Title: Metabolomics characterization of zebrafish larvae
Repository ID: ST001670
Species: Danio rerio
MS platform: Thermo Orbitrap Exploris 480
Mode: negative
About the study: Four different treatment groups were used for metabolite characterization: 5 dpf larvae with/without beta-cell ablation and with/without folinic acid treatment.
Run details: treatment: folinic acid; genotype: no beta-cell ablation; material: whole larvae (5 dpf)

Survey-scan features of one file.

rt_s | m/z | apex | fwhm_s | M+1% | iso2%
143 | 420.116 | 8.4e4 | 6 | - | -
143 | 395.244 | 7.9e4 | 4 | - | -
143 | 177.056 | 7.3e4 | 6 | - | -
143 | 349.275 | 6.8e4 | 9 | - | -
143 | 149.994 | 6.6e4 | 6 | - | -
143 | 268.155 | 6.5e4 | 8 | - | -
143 | 190.949 | 6.0e4 | 8 | - | -
143 | 252.088 | 5.7e4 | 5 | - | -
143 | 367.213 | 5.7e4 | 6 | - | -
143 | 97.836 | 5.3e4 | 4 | - | -
143 | 210.552 | 5.0e4 | 5 | - | -
144 | 136.892 | 4.5e5 | 12 | - | -
144 | 216.031 | 3.5e5 | 5 | - | -
144 | 208.047 | 1.5e5 | 5 | - | -
144 | 444.276 | 1.5e5 | 6 | - | -
144 | 225.062 | 1.3e5 | 5 | - | -
144 | 287.045 | 1.1e5 | 4 | - | -
144 | 211.046 | 1.0e5 | 5 | - | -
144 | 173.025 | 9.6e4 | 5 | - | -
144 | 112.988 | 9.5e4 | 24 | - | -
144 | 547.294 | 8.6e4 | 6 | - | -
144 | 148.907 | 7.4e4 | 5 | - | -
144 | 144.923 | 6.7e4 | 5 | - | -
144 | 182.119 | 6.0e4 | 4 | - | -
144 | 130.931 | 5.7e4 | 5 | - | -
144 | 209.554 | 5.2e5 | 6 | 28 | -
144 | 241.039 | 3.5e5 | 5 | - | -
144 | 374.164 | 7.5e4 | 4 | - | -
144 | 118.016 | 5.6e4 | 16 | - | -
144 | 157.087 | 5.0e4 | 7 | - | -
145 | 121.030 | 5.7e5 | 7 | - | -
145 | 299.027 | 4.7e5 | 5 | - | -
145 | 285.207 | 4.1e5 | 7 | 23 | -
145 | 144.046 | 3.5e5 | 5 | - | -
145 | 306.138 | 3.0e5 | 7 | 17 | -
145 | 503.207 | 1.7e5 | 6 | 45 | -
145 | 397.187 | 1.3e5 | 6 | - | -
145 | 271.155 | 1.3e5 | 7 | - | -
145 | 229.181 | 1.1e5 | 7 | - | -
145 | 378.195 | 1.1e5 | 5 | - | -
145 | 380.033 | 1.0e5 | 3 | - | -
145 | 400.143 | 9.6e4 | 5 | - | -
145 | 301.023 | 7.0e4 | 5 | - | -
145 | 832.608 | 6.7e4 | 14 | - | -
145 | 561.380 | 6.3e4 | 4 | - | -
145 | 91.004 | 5.3e4 | 12 | - | -
146 | 318.022 | 4.4e5 | 5 | 16 | -
146 | 146.025 | 4.3e5 | 6 | - | -
146 | 150.002 | 2.4e5 | 4 | - | -
146 | 364.180 | 1.8e5 | 7 | - | -
146 | 387.202 | 1.5e5 | 10 | - | -
146 | 354.059 | 1.4e5 | 5 | - | -
146 | 240.045 | 1.3e5 | 5 | - | -
146 | 136.017 | 1.2e5 | 5 | - | -
146 | 417.229 | 1.2e5 | 5 | - | -
146 | 300.026 | 1.2e5 | 7 | - | -
146 | 164.035 | 1.1e5 | 10 | - | -
146 | 253.075 | 1.0e5 | 5 | - | -
146 | 318.174 | 1.0e5 | 4 | - | -
146 | 830.497 | 9.3e4 | 6 | 62 | -
146 | 771.518 | 9.2e4 | 6 | - | -
146 | 209.082 | 8.1e4 | 5 | - | -
146 | 283.155 | 7.9e4 | 20 | - | -
146 | 223.076 | 7.7e4 | 5 | - | -
146 | 267.124 | 6.2e4 | 3 | - | -
146 | 284.035 | 6.2e4 | 7 | - | -
146 | 426.216 | 5.7e4 | 5 | - | -
146 | 393.312 | 5.6e4 | 6 | - | -
146 | 181.051 | 5.0e4 | 5 | - | -
147 | 375.202 | 4.7e5 | 6 | 19 | -
147 | 154.991 | 3.0e5 | 5 | - | -
147 | 297.171 | 2.3e5 | 13 | 20 | -
147 | 133.992 | 2.2e5 | 7 | - | -
147 | 231.008 | 1.9e5 | 5 | - | -
147 | 278.107 | 9.9e4 | 9 | - | -
147 | 156.987 | 9.4e4 | 4 | - | -
147 | 444.080 | 8.0e4 | 5 | - | -
147 | 334.133 | 7.7e4 | 12 | - | -
147 | 285.134 | 5.3e4 | 10 | - | -
147 | 425.182 | 1.5e5 | 6 | - | -
147 | 206.155 | 1.2e5 | 6 | - | -
147 | 201.113 | 6.5e4 | 9 | - | -
147 | 197.082 | 5.5e4 | 3 | - | -
147 | 171.066 | 5.3e4 | 3 | - | -
148 | 422.076 | 1.8e5 | 5 | - | -
148 | 279.042 | 1.4e5 | 5 | - | -
149 | 311.071 | 5.0e5 | 5 | 14 | -
149 | 151.024 | 3.6e5 | 5 | - | -
149 | 498.289 | 3.3e5 | 5 | 30 | -
149 | 281.060 | 2.5e5 | 5 | - | -
149 | 407.274 | 2.2e5 | 6 | - | -
149 | 362.164 | 2.0e5 | 5 | - | -
149 | 780.481 | 1.5e5 | 9 | 58 | -
149 | 117.040 | 1.2e5 | 3 | - | -
149 | 281.096 | 9.0e4 | 5 | - | -
149 | 254.096 | 7.5e4 | 6 | - | -
149 | 409.236 | 6.9e4 | 5 | - | -
149 | 129.092 | 6.6e4 | 3 | - | -
149 | 489.192 | 5.8e4 | 5 | - | -
149 | 270.208 | 1.1e5 | 5 | - | -
149 | 521.218 | 7.9e4 | 6 | - | -
149 | 363.992 | 7.8e4 | 5 | - | -
149 | 89.611 | 5.8e4 | 5 | - | -
149 | 376.180 | 5.5e4 | 5 | - | -
150 | 215.165 | 3.0e5 | 5 | - | -
150 | 357.222 | 5.6e4 | 7 | - | -
151 | 152.033 | 5.0e5 | 5 | 10 | 85
151 | 214.029 | 3.6e5 | 6 | - | -
151 | 272.060 | 2.9e5 | 5 | - | -
151 | 211.055 | 1.8e5 | 5 | - | -
151 | 505.187 | 1.8e5 | 4 | - | -
151 | 343.213 | 1.5e5 | 5 | - | -
151 | 230.983 | 1.3e5 | 3 | - | -
151 | 97.947 | 1.2e5 | 5 | - | -
151 | 198.034 | 1.2e5 | 4 | - | -
151 | 250.959 | 1.1e5 | 7 | - | -
151 | 317.160 | 9.6e4 | 5 | - | -
151 | 373.187 | 8.5e4 | 12 | - | -
151 | 158.893 | 7.7e4 | 8 | - | -
151 | 408.277 | 7.7e4 | 5 | - | -
151 | 114.935 | 6.8e4 | 7 | - | -
151 | 244.986 | 6.8e4 | 12 | - | -
151 | 461.276 | 6.6e4 | 5 | - | -
151 | 100.961 | 5.9e4 | 7 | - | -
151 | 287.223 | 5.5e4 | 16 | - | -
151 | 114.020 | 4.9e4 | 33 | - | -
151 | 152.030 | 5.0e5 | 5 | 10 | -
151 | 435.305 | 4.1e5 | 5 | 27 | -
151 | 772.633 | 4.1e5 | 8 | - | -
151 | 173.118 | 3.5e5 | 4 | - | -
151 | 211.098 | 3.5e5 | 5 | - | -
151 | 168.103 | 3.4e5 | 3 | - | -
151 | 271.191 | 2.9e5 | 5 | - | -
151 | 255.081 | 2.7e5 | 7 | - | -
151 | 302.070 | 2.6e5 | 4 | - | -
151 | 92.051 | 2.4e5 | 5 | - | -
151 | 771.630 | 2.4e5 | 9 | - | -
151 | 770.627 | 1.7e5 | 5 | - | -
151 | 135.895 | 1.7e5 | 14 | - | -
151 | 790.503 | 1.4e5 | 5 | 46 | -
151 | 425.167 | 1.1e5 | 2 | - | -
151 | 194.906 | 1.1e5 | 5 | - | -
151 | 360.148 | 1.1e5 | 5 | - | -
151 | 433.289 | 1.0e5 | 5 | - | -
151 | 322.978 | 9.5e4 | 3 | - | -
151 | 136.863 | 8.7e4 | 8 | - | -
151 | 881.576 | 6.3e4 | 7 | - | -
151 | 185.033 | 5.6e4 | 14 | - | -
151 | 398.148 | 5.2e4 | 5 | - | -
151 | 95.056 | 5.2e4 | 3 | - | -
152 | 115.040 | 4.2e5 | 2 | - | -
152 | 356.074 | 3.1e5 | 5 | 18 | -
152 | 96.960 | 1.3e5 | 4 | - | -
152 | 221.039 | 1.2e5 | 4 | - | -
152 | 405.178 | 1.2e5 | 3 | - | -
152 | 327.218 | 1.0e5 | 17 | - | -
152 | 288.127 | 9.6e4 | 5 | - | -
152 | 368.175 | 9.4e4 | 7 | - | -
152 | 408.178 | 9.1e4 | 3 | - | -
152 | 152.002 | 8.7e4 | 5 | - | -
152 | 259.155 | 6.8e4 | 5 | - | -
152 | 121.016 | 6.6e4 | 17 | - | -
152 | 158.939 | 6.2e4 | 6 | - | -
152 | 313.148 | 5.4e4 | 8 | - | -
153 | 362.172 | 2.9e5 | 5 | 33 | -
153 | 329.176 | 1.1e5 | 4 | - | -
153 | 306.102 | 7.2e4 | 7 | - | -
153 | 323.143 | 4.9e4 | 3 | - | -
153 | 262.075 | 4.1e5 | 5 | - | -
153 | 292.122 | 3.0e5 | 8 | - | -
153 | 820.514 | 2.8e5 | 12 | 55 | -
153 | 809.515 | 2.0e5 | 14 | - | -
153 | 269.082 | 1.9e5 | 5 | - | -
153 | 97.948 | 1.5e5 | 5 | - | -
153 | 267.081 | 1.1e5 | 4 | - | -
153 | 95.057 | 8.6e4 | 4 | - | -
153 | 163.076 | 6.9e4 | 5 | - | -
153 | 98.059 | 6.8e4 | 4 | - | -
153 | 325.184 | 5.6e4 | 10 | - | -
153 | 364.996 | 5.6e4 | 10 | - | -
153 | 202.090 | 5.3e4 | 4 | - | -
153 | 136.991 | 5.3e4 | 4 | - | -
155 | 134.865 | 2.2e5 | 10 | - | -
155 | 132.868 | 3.0e5 | 9 | - | -
155 | 120.057 | 1.9e5 | 5 | - | -
155 | 181.051 | 1.7e5 | 7 | - | -
155 | 209.046 | 1.5e5 | 6 | - | -
155 | 258.992 | 8.3e4 | 5 | - | -
155 | 236.106 | 7.9e4 | 5 | - | -
155 | 338.128 | 7.2e4 | 5 | - | -
155 | 867.540 | 6.5e4 | 9 | - | -
155 | 135.043 | 5.6e4 | 17 | - | -
156 | 202.546 | 5.5e5 | 5 | 19 | -
156 | 309.171 | 5.1e5 | 5 | 18 | -
156 | 398.076 | 4.1e5 | 3 | 18 | -
156 | 869.517 | 3.5e5 | 7 | 56 | -
156 | 313.079 | 3.3e5 | 9 | 29 | -
156 | 185.118 | 2.2e5 | 12 | - | -
156 | 238.075 | 1.9e5 | 3 | - | -
156 | 397.187 | 1.8e5 | 4 | - | -
